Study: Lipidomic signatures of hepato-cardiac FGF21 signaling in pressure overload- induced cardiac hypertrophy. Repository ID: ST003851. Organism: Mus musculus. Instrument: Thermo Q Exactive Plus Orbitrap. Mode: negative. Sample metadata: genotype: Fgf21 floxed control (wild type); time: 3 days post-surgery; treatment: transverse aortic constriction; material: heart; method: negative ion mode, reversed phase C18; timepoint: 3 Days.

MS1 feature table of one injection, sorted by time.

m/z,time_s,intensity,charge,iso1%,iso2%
924.4773,534,1.2e5,-,-,-
427.0214,534,9.6e4,-,-,-
341.8579,534,8.4e4,-,-,-
445.0120,534,8.0e4,-,-,-
575.0529,534,7.6e4,-,-,-
549.0181,534,6.4e4,-,-,-
220.8867,535,1.2e5,-,-,-
793.5505,535,1.1e5,-,-,-
230.9878,535,1.0e5,-,-,-
194.9877,535,8.7e4,-,-,-
154.9913,535,7.4e4,-,-,-
523.0403,535,6.9e4,-,-,-
541.0312,535,6.5e4,-,-,-
433.0119,536,1.1e5,-,-,-
922.4763,536,8.8e4,-,-,-
940.4717,536,7.5e4,-,-,-
397.0117,536,6.8e4,-,-,-
297.0170,536,6.3e4,-,-,-
923.4748,536,2.0e5,-,-,-
419.0331,536,1.0e5,-,-,-
397.0311,536,9.3e4,-,-,-
164.9957,536,7.5e4,-,-,-
875.4732,537,8.3e4,-,-,-
303.0076,537,6.9e4,-,-,-
224.9952,537,6.9e4,-,-,-
365.0248,538,9.8e4,-,-,-
435.0279,538,9.8e4,-,-,-
533.0425,538,9.6e4,-,-,-
579.0281,538,8.8e4,-,-,-
206.9417,538,8.5e4,-,-,-
216.9923,538,7.7e4,-,-,-
171.0188,538,7.1e4,-,-,-
307.0024,538,8.1e4,-,-,-
483.0457,539,8.8e4,-,-,-
268.9857,539,7.2e4,-,-,-
647.0530,539,6.7e4,-,-,-
874.4711,539,1.4e5,-,-,-
799.4424,539,1.3e5,1,41,-
795.5523,539,1.2e5,-,-,-
315.0079,539,8.7e4,-,-,-
